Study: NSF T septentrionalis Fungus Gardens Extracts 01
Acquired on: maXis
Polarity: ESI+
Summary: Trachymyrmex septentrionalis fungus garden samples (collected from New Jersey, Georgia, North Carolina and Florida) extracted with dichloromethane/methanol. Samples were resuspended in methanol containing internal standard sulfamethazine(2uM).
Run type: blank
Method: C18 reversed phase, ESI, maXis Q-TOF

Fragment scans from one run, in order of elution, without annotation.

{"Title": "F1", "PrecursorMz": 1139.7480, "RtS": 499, "peaks": [[325.2794, 20], [445.0652, 30], [447.0798, 18], [549.4897, 33], [550.4732, 19], [563.4987, 100], [564.5139, 24], [575.5005, 23], [577.5176, 20], [718.6337, 21]]}

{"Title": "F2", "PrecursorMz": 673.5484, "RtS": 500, "peaks": [[233.2304, 11], [313.2865, 13], [377.3253, 11], [559.4677, 21], [560.4772, 22], [575.5168, 13], [634.4789, 13], [652.4638, 17], [653.4630, 25], [673.5479, 100]]}

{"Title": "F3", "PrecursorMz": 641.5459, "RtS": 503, "peaks": [[203.0561, 15], [333.2936, 32], [351.3032, 100], [352.2822, 93], [369.3128, 30], [370.3093, 14], [390.2929, 21], [422.9509, 17], [526.2776, 21], [559.4145, 14]]}

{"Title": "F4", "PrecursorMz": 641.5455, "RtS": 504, "peaks": [[219.2090, 9], [305.2923, 13], [309.2834, 10], [333.2886, 15], [351.2986, 45], [352.2814, 60], [369.3114, 100], [369.4323, 12], [406.2918, 10], [620.6937, 9]]}

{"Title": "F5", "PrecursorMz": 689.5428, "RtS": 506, "peaks": [[237.2216, 8], [282.2832, 7], [377.3119, 9], [391.2915, 26], [416.0466, 7], [549.4864, 60], [550.4858, 16], [575.4637, 33], [673.5161, 7], [689.5482, 100]]}

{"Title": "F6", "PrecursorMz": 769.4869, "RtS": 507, "peaks": [[195.0038, 17], [208.9830, 13], [285.0152, 14], [366.1594, 15], [414.2786, 13], [711.5204, 100], [712.5287, 18], [712.5624, 20], [713.5231, 27], [767.4655, 13]]}

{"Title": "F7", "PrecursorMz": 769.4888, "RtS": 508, "peaks": [[195.0058, 13], [196.8674, 13], [320.1503, 12], [362.3044, 12], [460.1907, 14], [500.2508, 11], [577.5143, 14], [625.5344, 21], [711.5241, 100], [712.5292, 60]]}

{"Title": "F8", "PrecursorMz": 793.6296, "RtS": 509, "peaks": [[206.1466, 13], [221.1787, 25], [236.1598, 29], [241.9676, 13], [250.1800, 100], [251.1714, 18], [252.1872, 17], [266.1718, 35], [362.2989, 17], [711.5201, 16]]}

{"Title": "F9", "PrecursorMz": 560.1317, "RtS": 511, "peaks": [[225.0580, 16], [226.0407, 12], [287.0071, 11], [300.0627, 11], [301.0621, 12], [302.0588, 13], [357.0707, 16], [358.0663, 14], [359.0673, 12], [560.1322, 100]]}

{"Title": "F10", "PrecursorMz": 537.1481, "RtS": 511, "peaks": [[223.0630, 35], [225.0427, 50], [266.9994, 25], [281.0521, 20], [285.0085, 75], [286.0087, 20], [299.0624, 50], [300.0622, 15], [355.0690, 100], [356.0678, 23]]}

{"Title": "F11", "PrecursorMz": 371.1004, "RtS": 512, "peaks": [[266.9991, 40], [268.0000, 22], [268.9775, 44], [281.0531, 12], [283.0272, 17], [285.0085, 100], [286.0066, 24], [299.0628, 41], [300.0662, 15], [303.0180, 23]]}

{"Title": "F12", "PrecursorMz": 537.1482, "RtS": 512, "peaks": [[223.0621, 45], [225.0428, 60], [266.9977, 31], [281.0523, 28], [285.0086, 97], [299.0620, 100], [300.0645, 24], [303.0178, 18], [355.0680, 96], [356.0683, 44]]}

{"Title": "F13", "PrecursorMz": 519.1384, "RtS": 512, "peaks": [[266.9982, 28], [281.0536, 57], [282.0427, 15], [299.0602, 100], [300.0576, 19], [327.9744, 20], [328.9618, 26], [359.0215, 20], [360.0321, 16], [483.3556, 15]]}

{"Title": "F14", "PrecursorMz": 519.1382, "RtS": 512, "peaks": [[210.9963, 22], [225.0453, 21], [281.0484, 35], [283.0296, 18], [299.0619, 100], [300.0623, 40], [326.9795, 20], [344.9747, 49], [345.9750, 21], [359.0274, 33]]}

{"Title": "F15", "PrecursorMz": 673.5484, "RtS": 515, "peaks": [[352.2933, 9], [353.3041, 11], [354.2859, 7], [370.3214, 11], [395.3346, 7], [495.0139, 7], [559.4633, 8], [560.4700, 14], [655.5302, 12], [673.5450, 100]]}

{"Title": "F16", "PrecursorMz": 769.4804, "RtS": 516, "peaks": [[195.0054, 17], [227.0148, 16], [287.0159, 15], [517.2055, 16], [519.3500, 17], [578.5255, 20], [625.5246, 20], [711.5284, 100], [712.5195, 41], [713.5206, 17]]}

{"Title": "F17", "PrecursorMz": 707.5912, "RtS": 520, "peaks": [[223.0541, 30], [355.0710, 27], [377.3168, 100], [378.3052, 81], [379.3061, 30], [395.3334, 56], [396.3347, 31], [428.2615, 21], [564.5096, 41], [707.5947, 50]]}

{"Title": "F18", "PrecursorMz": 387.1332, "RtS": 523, "peaks": [[225.0462, 18], [234.1333, 6], [266.9944, 6], [281.0508, 17], [283.0221, 15], [283.0497, 6], [285.0251, 6], [299.0601, 100], [300.0662, 15], [301.0561, 8]]}

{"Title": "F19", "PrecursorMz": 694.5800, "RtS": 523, "peaks": [[263.2437, 26], [359.3094, 36], [377.3174, 100], [378.3103, 47], [395.3235, 30], [413.3439, 18], [549.4818, 18], [550.4927, 20], [551.5068, 22], [691.5555, 19]]}

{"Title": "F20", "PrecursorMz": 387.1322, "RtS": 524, "peaks": [[225.0405, 9], [265.0211, 12], [266.0193, 5], [267.0064, 6], [281.0515, 25], [282.0516, 7], [283.0271, 8], [299.0625, 100], [300.0645, 14], [301.0606, 16]]}

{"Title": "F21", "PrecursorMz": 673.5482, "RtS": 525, "peaks": [[352.2853, 11], [353.3065, 16], [356.0627, 8], [370.3136, 8], [371.3196, 8], [395.3333, 8], [559.4714, 26], [575.5026, 16], [656.5330, 7], [673.5497, 100]]}

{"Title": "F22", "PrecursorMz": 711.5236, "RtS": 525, "peaks": [[280.2000, 7], [359.3030, 6], [377.3120, 9], [395.3314, 9], [396.3390, 8], [413.2748, 18], [414.2907, 7], [575.4907, 7], [709.1463, 100], [711.5263, 43]]}

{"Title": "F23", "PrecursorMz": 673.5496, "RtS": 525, "peaks": [[334.2894, 10], [352.2776, 12], [353.3056, 13], [354.3016, 11], [370.3110, 7], [391.2938, 6], [559.4771, 15], [656.5177, 8], [657.5137, 9], [673.5521, 100]]}

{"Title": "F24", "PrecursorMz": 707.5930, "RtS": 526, "peaks": [[299.0569, 50], [355.0652, 53], [356.0703, 55], [357.0652, 42], [359.0273, 41], [377.3220, 100], [395.3330, 52], [430.0871, 43], [563.5008, 42], [707.5927, 88]]}

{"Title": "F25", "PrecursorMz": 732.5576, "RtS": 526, "peaks": [[201.0640, 12], [265.2547, 15], [325.2325, 13], [492.7914, 12], [563.5017, 15], [589.5208, 20], [591.5350, 72], [593.5527, 20], [695.5311, 100], [696.5267, 58]]}

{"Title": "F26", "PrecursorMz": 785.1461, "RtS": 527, "peaks": [[184.0743, 17], [223.0658, 6], [225.0505, 6], [299.0833, 7], [300.0652, 7], [357.0684, 9], [359.0258, 10], [360.0281, 6], [361.0441, 7], [785.1462, 100]]}

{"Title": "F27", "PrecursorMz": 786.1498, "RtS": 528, "peaks": [[184.0752, 35], [299.0583, 14], [345.3091, 7], [346.9701, 9], [359.0225, 16], [362.0208, 8], [417.0261, 7], [419.0578, 7], [770.1261, 9], [786.1429, 100]]}

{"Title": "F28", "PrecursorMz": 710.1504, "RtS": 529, "peaks": [[356.0660, 19], [377.3181, 47], [378.3030, 27], [379.3198, 28], [395.3331, 21], [396.3288, 21], [397.3336, 24], [413.2735, 43], [708.5598, 30], [710.1479, 100]]}

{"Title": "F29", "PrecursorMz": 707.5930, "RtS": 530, "peaks": [[223.0640, 76], [225.0427, 65], [268.9808, 65], [301.0645, 58], [355.0726, 92], [356.0757, 63], [357.0739, 77], [359.0307, 85], [377.3174, 100], [563.5126, 65]]}

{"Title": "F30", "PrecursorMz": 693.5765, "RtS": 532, "peaks": [[359.3036, 39], [377.3164, 96], [378.2978, 76], [395.3280, 99], [396.3283, 31], [549.4840, 66], [550.4877, 46], [576.4639, 30], [690.5445, 100], [693.5754, 48]]}

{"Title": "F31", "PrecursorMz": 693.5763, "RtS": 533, "peaks": [[377.3165, 70], [378.3014, 46], [395.3251, 100], [396.3222, 18], [549.4885, 78], [550.4974, 37], [551.4990, 25], [576.4676, 21], [690.5466, 61], [693.5701, 26]]}

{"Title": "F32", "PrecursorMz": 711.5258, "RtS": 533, "peaks": [[377.3148, 20], [395.3303, 25], [413.2804, 60], [549.4809, 20], [571.4759, 19], [685.9579, 16], [708.5392, 22], [709.1500, 56], [709.5735, 22], [711.5291, 100]]}

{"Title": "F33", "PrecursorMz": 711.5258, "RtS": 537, "peaks": [[350.3448, 14], [360.3187, 13], [378.3169, 17], [395.3311, 14], [407.2482, 14], [413.2693, 37], [414.2752, 20], [709.5337, 16], [709.5893, 13], [711.5267, 100]]}

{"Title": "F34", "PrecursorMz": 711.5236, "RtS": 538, "peaks": [[180.0891, 26], [299.2558, 26], [360.7662, 16], [413.2702, 25], [414.2657, 15], [571.4718, 44], [707.5844, 17], [709.1503, 26], [709.5358, 26], [711.5195, 100]]}

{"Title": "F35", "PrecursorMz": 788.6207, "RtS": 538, "peaks": [[184.0749, 100], [185.0863, 22], [261.1080, 14], [296.9992, 11], [409.7824, 12], [439.2123, 11], [603.5228, 18], [605.5497, 19], [727.4915, 12], [755.5330, 15]]}

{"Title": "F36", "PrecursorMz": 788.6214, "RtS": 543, "peaks": [[184.0720, 100], [276.9829, 12], [314.7621, 13], [441.2400, 15], [615.7924, 12], [671.5529, 12], [672.5257, 17], [706.5150, 15], [727.5519, 12], [745.4695, 13]]}

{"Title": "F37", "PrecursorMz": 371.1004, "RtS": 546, "peaks": [[204.0635, 9], [266.9998, 22], [268.9826, 19], [281.0503, 8], [285.0091, 100], [286.0149, 12], [295.1623, 9], [299.0634, 8], [303.0217, 14], [368.4237, 15]]}

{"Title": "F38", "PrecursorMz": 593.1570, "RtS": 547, "peaks": [[221.0878, 49], [225.0408, 35], [239.0962, 63], [266.9997, 42], [285.0074, 88], [299.0623, 74], [303.0200, 27], [344.9717, 24], [355.0699, 100], [356.0730, 45]]}

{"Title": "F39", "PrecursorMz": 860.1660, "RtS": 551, "peaks": [[208.1008, 14], [283.0457, 13], [357.0282, 16], [357.0694, 13], [428.1555, 14], [431.0724, 14], [653.4374, 13], [689.5228, 15], [715.5600, 18], [860.1669, 100]]}

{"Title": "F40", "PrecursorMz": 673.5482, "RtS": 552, "peaks": [[220.1479, 9], [377.3211, 28], [378.3011, 29], [395.3255, 22], [413.3324, 14], [451.7700, 10], [559.4652, 22], [575.4954, 12], [655.5280, 14], [673.5525, 100]]}

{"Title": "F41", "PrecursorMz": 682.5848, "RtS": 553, "peaks": [[300.2917, 19], [333.2895, 38], [351.3029, 100], [352.2881, 74], [365.3126, 20], [369.3132, 69], [403.3221, 22], [415.0415, 18], [452.3047, 23], [682.5753, 29]]}

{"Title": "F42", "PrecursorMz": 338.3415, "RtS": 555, "peaks": [[177.1644, 26], [191.1804, 21], [219.2102, 20], [254.2845, 25], [256.2649, 29], [296.3307, 92], [303.3067, 73], [320.3297, 36], [321.3163, 49], [338.3439, 100]]}

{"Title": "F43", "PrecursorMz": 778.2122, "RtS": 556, "peaks": [[223.0637, 49], [225.0453, 20], [285.0139, 19], [299.0598, 71], [300.0657, 28], [355.0696, 100], [356.0698, 35], [357.0647, 29], [359.0324, 30], [429.0866, 41]]}

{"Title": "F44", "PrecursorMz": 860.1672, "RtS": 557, "peaks": [[285.0179, 6], [299.0637, 5], [359.0303, 6], [359.8833, 4], [372.1042, 6], [416.0355, 5], [429.0853, 4], [491.0476, 5], [716.5612, 6], [860.1625, 100]]}

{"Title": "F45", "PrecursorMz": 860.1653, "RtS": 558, "peaks": [[299.0656, 9], [299.1621, 8], [355.0912, 7], [356.0764, 9], [357.0531, 10], [357.0841, 9], [433.1042, 8], [448.1416, 8], [693.5652, 7], [860.1655, 100]]}

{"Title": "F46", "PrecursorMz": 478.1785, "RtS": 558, "peaks": [[223.0645, 57], [224.0647, 17], [225.0424, 54], [226.0453, 16], [239.0908, 17], [281.0528, 27], [282.0529, 12], [285.0100, 37], [299.0591, 100], [300.0653, 20]]}

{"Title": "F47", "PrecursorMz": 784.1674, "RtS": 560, "peaks": [[184.0726, 15], [297.0776, 10], [299.0692, 17], [302.0583, 10], [356.0716, 17], [357.0663, 11], [358.0683, 12], [362.0221, 9], [433.0857, 14], [784.1703, 100]]}

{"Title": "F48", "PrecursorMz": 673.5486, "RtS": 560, "peaks": [[213.1170, 16], [359.3021, 23], [377.3166, 24], [395.3306, 23], [397.3374, 34], [413.3444, 17], [559.4705, 34], [573.4832, 21], [671.5231, 24], [673.5534, 100]]}

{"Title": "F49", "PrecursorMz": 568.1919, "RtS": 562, "peaks": [[223.0643, 46], [225.0450, 39], [237.0784, 87], [281.0531, 48], [285.0105, 44], [299.0625, 100], [300.0584, 40], [301.0567, 23], [355.0709, 75], [356.0716, 33]]}

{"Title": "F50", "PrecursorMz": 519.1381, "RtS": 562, "peaks": [[191.0270, 13], [225.0385, 14], [239.1004, 13], [281.0544, 36], [282.0489, 12], [299.0598, 100], [341.3598, 13], [359.0234, 17], [360.0290, 12], [377.1880, 16]]}

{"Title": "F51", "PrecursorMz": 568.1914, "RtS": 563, "peaks": [[223.0620, 43], [225.0420, 37], [237.0805, 76], [282.2806, 55], [285.0087, 32], [299.0628, 100], [301.0580, 32], [309.3277, 28], [310.3066, 75], [355.0674, 52]]}

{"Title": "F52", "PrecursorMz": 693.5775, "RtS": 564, "peaks": [[359.3026, 31], [377.3172, 100], [378.3057, 39], [379.3210, 17], [395.3256, 54], [396.3309, 19], [549.4907, 10], [550.4891, 8], [690.5460, 8], [693.5768, 25]]}

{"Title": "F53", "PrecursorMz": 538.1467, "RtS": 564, "peaks": [[223.0597, 27], [224.0662, 15], [225.0429, 62], [281.0559, 27], [282.2766, 37], [299.0639, 100], [301.0622, 33], [327.9773, 14], [356.0689, 14], [536.5328, 21]]}

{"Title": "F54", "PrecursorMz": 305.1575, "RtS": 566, "peaks": [[109.8856, 36], [190.0515, 14], [200.1378, 11], [218.0891, 16], [221.2177, 11], [230.8824, 9], [233.9041, 14], [234.8926, 14], [288.2254, 5], [305.1556, 100]]}

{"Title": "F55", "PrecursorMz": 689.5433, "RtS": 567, "peaks": [[237.2201, 20], [377.3149, 64], [378.3004, 64], [391.2922, 44], [395.3263, 100], [396.3340, 20], [549.4889, 91], [550.4872, 25], [575.4623, 41], [689.5505, 66]]}

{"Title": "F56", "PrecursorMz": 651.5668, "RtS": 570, "peaks": [[333.2939, 41], [351.3004, 100], [352.2932, 46], [353.2944, 14], [369.3110, 61], [370.3120, 27], [387.3236, 17], [397.3382, 47], [398.3411, 17], [651.5643, 21]]}

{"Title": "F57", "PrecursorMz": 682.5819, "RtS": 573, "peaks": [[254.2473, 24], [333.2821, 24], [334.3046, 24], [351.2993, 77], [352.2989, 61], [369.3094, 100], [381.3145, 22], [493.3637, 20], [609.4040, 25], [679.6073, 23]]}

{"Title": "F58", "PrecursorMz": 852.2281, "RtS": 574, "peaks": [[285.0113, 14], [299.0578, 46], [355.0704, 100], [356.0704, 17], [357.0688, 19], [359.0227, 13], [371.1029, 29], [373.0814, 17], [429.0930, 20], [807.9966, 31]]}

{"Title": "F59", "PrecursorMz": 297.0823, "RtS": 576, "peaks": [[207.0332, 27], [225.0462, 24], [227.0329, 23], [229.0017, 18], [265.0197, 44], [266.0198, 32], [266.9990, 65], [268.9992, 31], [281.0522, 58], [283.0320, 100]]}

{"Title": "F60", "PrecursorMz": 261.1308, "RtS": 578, "peaks": [[178.0753, 11], [184.0912, 9], [259.1281, 11], [261.1331, 100]]}

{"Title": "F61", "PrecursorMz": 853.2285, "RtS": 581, "peaks": [[223.0619, 53], [225.0498, 20], [299.0627, 48], [341.0145, 24], [355.0683, 100], [356.0663, 24], [357.0628, 27], [359.0239, 35], [429.0890, 45], [430.0847, 19]]}

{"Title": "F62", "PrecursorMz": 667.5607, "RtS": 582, "peaks": [[237.2350, 18], [333.2962, 32], [351.2998, 100], [352.2864, 69], [353.2990, 19], [355.0738, 16], [369.3104, 70], [370.3224, 23], [387.3268, 24], [667.5624, 31]]}

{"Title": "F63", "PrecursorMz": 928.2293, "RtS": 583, "peaks": [[299.0676, 27], [355.0707, 74], [356.0723, 29], [357.0488, 56], [359.0260, 100], [371.0985, 30], [400.9838, 26], [415.0381, 99], [416.0381, 31], [417.0431, 30]]}

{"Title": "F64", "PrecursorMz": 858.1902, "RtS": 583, "peaks": [[277.2548, 12], [287.0097, 11], [299.0635, 21], [356.0687, 11], [357.0706, 22], [358.0779, 22], [359.0597, 14], [429.0868, 14], [441.3014, 11], [858.1824, 100]]}

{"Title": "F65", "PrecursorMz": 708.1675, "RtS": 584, "peaks": [[224.0642, 30], [301.0518, 25], [356.0759, 41], [357.0703, 36], [359.0572, 23], [362.0263, 28], [563.5063, 53], [564.5038, 100], [565.5150, 34], [708.1656, 51]]}

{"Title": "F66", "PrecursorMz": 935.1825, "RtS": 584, "peaks": [[283.2548, 14], [357.0607, 13], [416.0393, 15], [471.2424, 14], [604.5284, 12], [608.2560, 14], [766.5382, 13], [932.6628, 17], [933.1908, 78], [935.1691, 100]]}

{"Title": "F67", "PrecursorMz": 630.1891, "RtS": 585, "peaks": [[223.0633, 23], [225.0434, 18], [266.9969, 20], [281.0525, 25], [285.0086, 31], [299.0642, 45], [355.0678, 100], [356.0804, 25], [359.0275, 42], [373.0800, 24]]}

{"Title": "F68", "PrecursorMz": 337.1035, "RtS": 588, "peaks": [[200.0631, 24], [215.1286, 21], [224.1453, 38], [234.1828, 31], [242.2600, 48], [251.1429, 32], [256.2600, 100], [257.2559, 14], [280.1565, 23], [296.3333, 22]]}

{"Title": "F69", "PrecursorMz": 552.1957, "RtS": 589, "peaks": [[223.0620, 70], [225.0419, 100], [239.0974, 32], [266.9985, 33], [281.0506, 43], [285.0117, 52], [299.0599, 85], [355.0689, 69], [356.0703, 30], [359.0284, 40]]}

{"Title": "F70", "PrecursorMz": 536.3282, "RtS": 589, "peaks": [[253.0439, 54], [254.0464, 10], [271.0488, 9], [282.2787, 11], [309.1024, 100], [310.1092, 8], [365.1649, 66], [366.1702, 20], [533.4617, 6], [534.5104, 6]]}

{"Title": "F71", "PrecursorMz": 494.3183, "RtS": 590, "peaks": [[253.0431, 71], [254.0470, 11], [271.0723, 5], [272.7824, 5], [309.1049, 100], [310.1066, 10], [327.1172, 5], [365.1672, 72], [366.1673, 12], [383.1786, 7]]}

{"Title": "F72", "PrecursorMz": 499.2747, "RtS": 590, "peaks": [[329.1347, 8], [368.3540, 8], [397.3571, 8], [403.4228, 7], [457.2680, 10], [459.2596, 7], [497.3053, 15], [497.3761, 8], [497.4362, 13], [499.2733, 100]]}

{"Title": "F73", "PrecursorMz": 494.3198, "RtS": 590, "peaks": [[253.0425, 27], [254.0541, 7], [309.1075, 100], [310.1104, 9], [327.1161, 12], [365.1659, 70], [366.1653, 22], [421.2262, 8], [422.2445, 7], [456.3293, 7]]}

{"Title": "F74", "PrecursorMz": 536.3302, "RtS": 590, "peaks": [[253.0412, 38], [254.0461, 7], [281.2966, 9], [282.2815, 13], [294.7823, 8], [309.1043, 100], [327.1143, 9], [365.1682, 88], [366.1716, 8], [383.1786, 9]]}

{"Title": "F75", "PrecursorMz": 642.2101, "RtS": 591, "peaks": [[223.0659, 16], [237.0795, 66], [238.0786, 16], [266.9983, 17], [285.0100, 52], [299.0602, 48], [355.0681, 100], [356.0704, 36], [357.0661, 21], [359.0302, 35]]}

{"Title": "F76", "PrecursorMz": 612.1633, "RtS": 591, "peaks": [[223.0619, 53], [225.0438, 22], [281.0480, 31], [285.0085, 35], [299.0615, 100], [300.0618, 33], [355.0720, 88], [356.0728, 28], [357.0737, 20], [373.0801, 20]]}

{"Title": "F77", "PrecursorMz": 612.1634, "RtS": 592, "peaks": [[223.0625, 46], [225.0429, 43], [239.1019, 15], [281.0531, 23], [285.0084, 33], [299.0629, 100], [300.0604, 30], [355.0706, 94], [356.0708, 23], [357.0670, 19]]}

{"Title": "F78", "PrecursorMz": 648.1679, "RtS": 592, "peaks": [[238.0814, 38], [239.0781, 53], [286.0130, 36], [301.0566, 36], [351.3033, 56], [356.0686, 49], [357.0645, 71], [358.0679, 82], [369.3039, 36], [648.1689, 100]]}

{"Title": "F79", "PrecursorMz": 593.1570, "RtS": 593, "peaks": [[223.0657, 28], [239.0936, 44], [281.0538, 37], [285.0094, 46], [299.0589, 68], [310.3163, 29], [336.3252, 30], [355.0703, 100], [364.3547, 34], [418.9933, 64]]}

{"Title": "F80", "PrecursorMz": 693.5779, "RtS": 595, "peaks": [[359.3137, 30], [377.3154, 100], [378.3106, 54], [395.3308, 100], [396.3306, 25], [397.3382, 23], [550.4893, 23], [597.4835, 24], [691.4743, 28], [693.5754, 58]]}

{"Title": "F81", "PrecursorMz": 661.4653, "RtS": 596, "peaks": [[267.1133, 8], [299.0596, 12], [300.0607, 10], [381.3251, 11], [406.2230, 10], [489.3512, 21], [495.2697, 14], [564.5008, 9], [565.5136, 8], [661.4663, 100]]}

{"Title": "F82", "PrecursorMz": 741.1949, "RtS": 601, "peaks": [[239.0967, 23], [281.0502, 20], [299.0619, 100], [300.0636, 21], [301.0593, 14], [341.0213, 21], [344.9766, 21], [355.0706, 20], [359.0286, 61], [415.0355, 26]]}

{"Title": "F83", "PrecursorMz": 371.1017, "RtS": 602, "peaks": [[167.9931, 19], [267.0010, 62], [268.9788, 29], [281.0502, 24], [285.0067, 100], [286.0122, 29], [299.0641, 27], [301.0593, 21], [303.0227, 37], [368.4190, 28]]}

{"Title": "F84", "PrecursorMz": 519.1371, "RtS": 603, "peaks": [[225.0443, 17], [226.0471, 27], [265.0270, 20], [281.0509, 50], [299.0607, 100], [301.0601, 22], [317.0710, 20], [344.9754, 38], [359.0318, 14], [456.1887, 15]]}

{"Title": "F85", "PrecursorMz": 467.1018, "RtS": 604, "peaks": [[226.0335, 9], [227.0287, 19], [228.0175, 13], [270.3114, 9], [326.9874, 11], [343.0094, 12], [360.0287, 15], [361.0232, 26], [362.0282, 20], [467.1036, 100]]}

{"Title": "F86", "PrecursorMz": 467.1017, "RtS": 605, "peaks": [[198.1818, 7], [210.0639, 8], [281.0457, 9], [326.9763, 8], [328.9883, 10], [342.0227, 20], [344.9947, 10], [361.0310, 16], [362.0306, 15], [467.1011, 100]]}

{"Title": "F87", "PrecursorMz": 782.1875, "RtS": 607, "peaks": [[285.0102, 24], [299.0608, 19], [301.0614, 22], [355.0687, 23], [356.0724, 25], [357.0719, 66], [358.0625, 15], [361.0276, 21], [431.0898, 20], [782.1851, 100]]}

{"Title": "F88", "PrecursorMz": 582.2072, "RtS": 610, "peaks": [[223.0623, 27], [224.0655, 8], [225.0519, 9], [237.0797, 100], [238.0807, 36], [239.0799, 14], [282.3007, 19], [295.2722, 8], [311.0928, 17], [580.4801, 8]]}

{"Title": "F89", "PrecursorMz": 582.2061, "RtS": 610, "peaks": [[189.1633, 12], [237.0811, 100], [238.0829, 28], [239.0744, 12], [281.2983, 10], [282.2757, 22], [296.2549, 16], [324.3000, 13], [448.3553, 11], [565.4281, 11]]}

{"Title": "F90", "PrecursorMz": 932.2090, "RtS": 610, "peaks": [[299.0621, 29], [355.0733, 50], [356.0687, 59], [357.0633, 66], [375.0880, 22], [429.0816, 29], [430.0907, 26], [431.0903, 22], [432.0933, 22], [932.2014, 100]]}

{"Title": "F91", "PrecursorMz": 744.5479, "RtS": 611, "peaks": [[195.0083, 17], [235.2139, 16], [265.2493, 18], [301.0746, 15], [355.0666, 31], [565.0757, 16], [603.5333, 100], [604.5281, 43], [605.5549, 36], [699.5911, 15]]}

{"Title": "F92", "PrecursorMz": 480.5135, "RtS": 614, "peaks": [[214.2511, 4], [226.2134, 9], [256.2620, 7], [337.0630, 5], [396.4180, 46], [398.4194, 5], [478.2473, 5], [478.3479, 7], [478.4953, 17], [480.5164, 100]]}

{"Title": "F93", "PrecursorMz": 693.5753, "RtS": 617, "peaks": [[302.0530, 14], [377.3156, 20], [378.3062, 33], [395.3255, 45], [575.5002, 20], [576.5077, 18], [597.4718, 17], [678.4683, 23], [691.1423, 100], [691.4859, 22]]}

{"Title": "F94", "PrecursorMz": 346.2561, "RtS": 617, "peaks": [[206.9618, 5], [245.1105, 4], [289.1216, 4], [305.1076, 4], [346.2550, 100]]}

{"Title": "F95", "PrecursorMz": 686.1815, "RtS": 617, "peaks": [[223.0641, 53], [225.0417, 51], [297.0820, 14], [299.0602, 98], [300.0620, 23], [355.0716, 100], [356.0728, 24], [357.0651, 19], [359.0319, 25], [429.0904, 14]]}

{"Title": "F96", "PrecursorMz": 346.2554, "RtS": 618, "peaks": [[182.0809, 7], [231.1256, 7], [261.0493, 10], [272.1952, 5], [273.1890, 7], [287.1679, 7], [328.2511, 5], [346.2575, 100]]}

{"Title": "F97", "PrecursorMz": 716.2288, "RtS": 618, "peaks": [[223.0632, 16], [237.0809, 65], [285.0104, 31], [299.0604, 30], [341.0170, 27], [355.0699, 100], [356.0714, 31], [357.0672, 20], [359.0271, 64], [429.0897, 17]]}

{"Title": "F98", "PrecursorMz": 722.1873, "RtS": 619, "peaks": [[237.0810, 59], [238.0806, 44], [239.0763, 53], [355.0702, 46], [356.0701, 72], [357.0676, 95], [358.0680, 69], [359.0303, 54], [361.0273, 49], [722.1840, 100]]}

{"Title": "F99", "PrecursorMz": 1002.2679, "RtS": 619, "peaks": [[281.0502, 24], [285.0126, 38], [299.0599, 48], [301.0603, 29], [355.0666, 100], [356.0756, 45], [359.0312, 26], [371.1006, 63], [373.0864, 35], [429.0840, 61]]}

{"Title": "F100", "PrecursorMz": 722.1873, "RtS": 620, "peaks": [[237.0796, 42], [355.0667, 36], [356.0701, 57], [357.0678, 100], [358.0714, 32], [361.0236, 31], [362.0252, 36], [373.0957, 53], [431.0857, 39], [722.1851, 73]]}
